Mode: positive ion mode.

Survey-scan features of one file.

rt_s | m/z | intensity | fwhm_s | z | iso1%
145 | 590.053 | 1.0e4 | 2 | 2 | 78
145 | 561.286 | 7.5e3 | 3 | 2 | 48
145 | 561.291 | 6.6e3 | 2 | - | -
145 | 547.623 | 1.4e4 | 2 | 1 | 15
145 | 442.560 | 7.4e3 | 2 | 3 | 63
146 | 718.308 | 1.7e4 | 2 | 1 | 30
146 | 378.631 | 1.4e4 | 2 | 2 | 40
146 | 326.170 | 8.4e3 | 2 | 2 | 40
146 | 558.286 | 5.7e3 | 3 | - | -
146 | 487.510 | 5.5e3 | 2 | 2 | 34
146 | 362.193 | 5.1e3 | 2 | - | -
146 | 352.148 | 4.4e3 | 2 | - | -
146 | 533.668 | 1.1e4 | 2 | - | -
146 | 487.260 | 5.1e3 | 3 | 2 | 68
146 | 283.175 | 2.6e4 | 1 | 1 | 13
146 | 533.866 | 1.7e4 | 2 | - | -
146 | 667.079 | 1.5e4 | 2 | - | -
146 | 534.067 | 1.2e4 | 2 | - | -
146 | 139.017 | 9.8e3 | 120 | - | -
146 | 666.828 | 9.4e3 | 2 | 2 | 106
146 | 534.271 | 6.3e3 | 3 | - | -
146 | 667.577 | 5.8e3 | 2 | - | -
146 | 118.122 | 5.7e3 | 12 | - | -
146 | 288.169 | 5.0e3 | 4 | - | -
146 | 513.266 | 4.6e3 | 3 | - | -
146 | 300.200 | 4.5e3 | 2 | - | -
147 | 686.317 | 2.2e4 | 2 | 1 | 30
147 | 362.637 | 1.3e4 | 2 | 2 | 31
147 | 529.791 | 8.1e3 | 2 | 2 | 65
147 | 381.608 | 4.4e3 | 1 | 2 | 42
147 | 155.153 | 1.6e4 | 2 | - | -
147 | 255.942 | 1.3e4 | 3 | - | -
147 | 504.938 | 8.3e3 | 2 | - | -
147 | 239.966 | 6.7e3 | 24 | - | -
147 | 517.303 | 5.4e3 | 3 | - | -
147 | 316.211 | 9.7e3 | 2 | 1 | 24
147 | 361.678 | 8.2e3 | 2 | 2 | 47
148 | 273.955 | 7.2e3 | 11 | - | -
148 | 622.314 | 5.5e3 | 3 | 2 | 74
148 | 328.702 | 4.8e3 | 3 | 2 | 43
148 | 236.999 | 4.6e3 | 13 | - | -
148 | 552.643 | 4.5e3 | 2 | 3 | 50
148 | 548.282 | 1.5e4 | 2 | 3 | 59
149 | 547.953 | 1.9e4 | 2 | 3 | 85
149 | 458.552 | 7.3e3 | 3 | 3 | 75
149 | 461.582 | 5.4e3 | 2 | - | -
149 | 301.119 | 1.5e4 | 3 | 1 | 13
149 | 491.754 | 6.7e3 | 2 | - | -
149 | 424.898 | 1.3e4 | 2 | 3 | 83
149 | 477.560 | 7.3e3 | 2 | 3 | 83
149 | 520.243 | 1.5e4 | 3 | 3 | 76
149 | 384.771 | 7.7e3 | 2 | 2 | 54
149 | 257.975 | 5.7e3 | 9 | - | -
150 | 760.881 | 1.0e4 | 3 | 2 | 87
150 | 505.262 | 1.0e4 | 2 | 3 | 88
150 | 174.021 | 7.3e3 | 2 | - | -
150 | 779.860 | 5.0e3 | 2 | 2 | 76
150 | 352.222 | 7.4e3 | 2 | - | -
150 | 438.914 | 1.1e4 | 2 | - | -
150 | 344.180 | 6.2e3 | 2 | - | -
150 | 545.468 | 4.6e3 | 2 | - | -
150 | 257.184 | 4.5e3 | 2 | - | -
150 | 546.072 | 4.5e3 | 2 | - | -
151 | 545.670 | 6.5e3 | 3 | - | -
151 | 316.054 | 2.2e4 | 2 | - | -
151 | 198.940 | 2.0e4 | 1 | - | -
151 | 429.253 | 1.2e4 | 2 | - | -
151 | 188.918 | 1.1e4 | 1 | - | -
151 | 273.955 | 1.0e4 | 5 | - | -
151 | 231.908 | 9.6e3 | 19 | - | -
151 | 167.012 | 1.7e4 | 109 | - | -
151 | 585.373 | 1.0e4 | 2 | 1 | 37
151 | 120.080 | 9.1e3 | 2 | - | -
151 | 236.070 | 4.5e3 | 11 | - | -
152 | 239.962 | 6.3e3 | 2 | - | -
152 | 556.479 | 5.8e3 | 2 | - | -
152 | 765.368 | 1.8e4 | 2 | 2 | 75
152 | 523.234 | 1.6e4 | 2 | 3 | 84
152 | 392.675 | 1.4e4 | 2 | 2 | 51
152 | 517.908 | 4.8e3 | 2 | 3 | 105
152 | 556.679 | 4.5e3 | 2 | - | -
152 | 295.128 | 1.4e4 | 2 | 1 | 11
152 | 195.087 | 1.2e4 | 2 | - | -
152 | 556.275 | 4.6e3 | 3 | - | -
153 | 396.874 | 9.7e3 | 2 | 3 | 62
153 | 560.258 | 9.3e3 | 3 | - | -
153 | 130.158 | 1.4e4 | 2 | 1 | 10
153 | 560.585 | 8.8e3 | 2 | - | -
153 | 820.898 | 8.0e3 | 2 | 2 | 88
153 | 327.200 | 3.0e4 | 2 | 1 | 16
153 | 344.227 | 2.2e4 | 2 | 1 | 14
153 | 365.156 | 5.6e3 | 2 | - | -
154 | 653.326 | 7.9e3 | 2 | 1 | 43
154 | 637.308 | 6.7e3 | 3 | 3 | 82
154 | 644.634 | 5.0e3 | 2 | 3 | 84
154 | 257.979 | 5.0e3 | 5 | - | -
155 | 463.908 | 6.9e3 | 2 | - | -
155 | 372.220 | 6.1e3 | 3 | 2 | 40
155 | 257.975 | 5.4e3 | 2 | - | -
155 | 358.197 | 2.3e4 | 2 | 1 | 16
155 | 526.292 | 9.7e3 | 2 | 1 | 47
155 | 526.043 | 9.2e3 | 2 | 2 | 69
155 | 578.796 | 5.2e3 | 4 | 2 | 57
155 | 472.288 | 1.6e4 | 3 | 2 | 58
155 | 527.039 | 4.8e3 | 1 | - | -
156 | 246.170 | 2.8e4 | 2 | 1 | 11
156 | 719.073 | 8.9e3 | 2 | - | -
156 | 629.320 | 7.3e3 | 2 | - | -
156 | 718.786 | 6.7e3 | 2 | - | -
156 | 583.281 | 6.3e3 | 2 | 2 | 55
156 | 629.196 | 5.5e3 | 2 | - | -
156 | 838.918 | 5.1e3 | 2 | - | -
156 | 661.059 | 1.7e4 | 3 | - | -
156 | 718.934 | 9.1e3 | 2 | - | -
156 | 719.216 | 6.7e3 | 3 | - | -
156 | 838.412 | 5.2e3 | 2 | 3 | 120
156 | 627.830 | 4.4e3 | 2 | 2 | 60
156 | 660.774 | 3.4e4 | 3 | - | -
156 | 709.652 | 3.3e4 | 2 | 1 | 39
156 | 660.920 | 3.0e4 | 2 | - | -
156 | 770.734 | 3.0e4 | 2 | - | -
156 | 621.572 | 2.8e4 | 2 | - | -
156 | 710.509 | 2.8e4 | 3 | - | -
156 | 770.568 | 2.3e4 | 2 | 3 | 119
156 | 834.411 | 1.9e4 | 3 | - | -
156 | 771.067 | 1.8e4 | 2 | - | -
156 | 578.304 | 1.5e4 | 2 | - | -
156 | 679.070 | 1.5e4 | 2 | - | -
156 | 578.431 | 1.4e4 | 2 | - | -
156 | 452.729 | 1.3e4 | 3 | 2 | 50
156 | 679.219 | 1.3e4 | 2 | - | -
156 | 792.078 | 1.2e4 | 2 | 3 | 79
156 | 671.064 | 1.1e4 | 2 | - | -
156 | 679.355 | 1.1e4 | 3 | - | -
156 | 578.181 | 1.1e4 | 2 | 2 | 56
156 | 660.489 | 1.1e4 | 2 | 1 | 27
156 | 791.907 | 1.0e4 | 2 | 3 | 111
156 | 578.557 | 1.0e4 | 2 | - | -
156 | 924.677 | 9.8e3 | 2 | - | -
156 | 770.403 | 9.1e3 | 2 | 1 | 57
156 | 924.878 | 8.8e3 | 2 | - | -
156 | 679.500 | 8.1e3 | 2 | - | -
156 | 621.819 | 7.9e3 | 3 | - | -
156 | 924.482 | 7.3e3 | 2 | - | -
156 | 594.315 | 7.1e3 | 2 | - | -
156 | 695.077 | 6.2e3 | 2 | - | -
156 | 925.081 | 6.2e3 | 3 | - | -
156 | 694.933 | 5.8e3 | 2 | - | -
156 | 777.057 | 5.8e3 | 2 | - | -
156 | 594.562 | 5.3e3 | 2 | - | -
156 | 671.350 | 5.0e3 | 2 | - | -
156 | 651.352 | 4.9e3 | 1 | - | -
156 | 776.893 | 4.8e3 | 2 | 3 | 89
156 | 594.190 | 4.6e3 | 3 | 2 | 75
156 | 666.343 | 4.4e3 | 2 | - | -
156 | 554.288 | 4.4e3 | 3 | - | -
156 | 621.448 | 3.5e4 | 2 | - | -
156 | 621.320 | 3.4e4 | 2 | - | -
156 | 448.188 | 2.9e4 | 2 | 3 | 70
156 | 660.630 | 2.9e4 | 2 | - | -
156 | 710.504 | 2.7e4 | 2 | - | -
156 | 621.195 | 2.6e4 | 2 | 2 | 62
156 | 827.755 | 2.2e4 | 2 | 1 | 84
156 | 993.504 | 2.2e4 | 2 | - | -
156 | 993.903 | 1.6e4 | 2 | - | -
156 | 715.498 | 1.5e4 | 2 | - | -
156 | 715.359 | 1.4e4 | 2 | - | -
156 | 661.206 | 1.3e4 | 2 | - | -
156 | 834.245 | 1.3e4 | 2 | 2 | 98
156 | 670.925 | 1.2e4 | 2 | - | -
156 | 670.777 | 1.1e4 | 2 | - | -
156 | 782.576 | 1.1e4 | 3 | - | -
156 | 678.923 | 1.1e4 | 2 | - | -
156 | 994.107 | 1.1e4 | 2 | - | -
156 | 715.215 | 9.7e3 | 2 | - | -
156 | 621.072 | 9.7e3 | 2 | - | -
156 | 671.210 | 8.9e3 | 3 | - | -
156 | 782.410 | 8.4e3 | 2 | 3 | 120
156 | 715.651 | 8.3e3 | 3 | - | -
156 | 834.916 | 8.3e3 | 2 | - | -
156 | 661.343 | 7.9e3 | 3 | - | -
156 | 642.338 | 7.5e3 | 2 | - | -
156 | 642.482 | 7.0e3 | 2 | - | -
156 | 782.913 | 6.9e3 | 3 | - | -
156 | 715.790 | 6.3e3 | 2 | - | -
156 | 642.629 | 6.1e3 | 3 | - | -
156 | 993.104 | 6.1e3 | 2 | - | -
156 | 587.182 | 5.7e3 | 2 | - | -
156 | 835.082 | 5.1e3 | 2 | - | -
156 | 840.739 | 5.1e3 | 3 | 3 | 80
156 | 587.311 | 5.1e3 | 2 | - | -
156 | 831.755 | 5.0e3 | 2 | - | -
156 | 642.768 | 4.9e3 | 1 | - | -
156 | 749.222 | 4.5e3 | 3 | 3 | 136
156 | 715.924 | 4.4e3 | 2 | - | -
157 | 993.308 | 1.2e4 | 3 | 1 | 43
157 | 671.779 | 1.1e4 | 2 | 2 | 71
157 | 460.839 | 6.9e3 | 2 | 3 | 68
157 | 516.286 | 6.3e3 | 2 | 2 | 44
157 | 749.392 | 6.1e3 | 2 | - | -
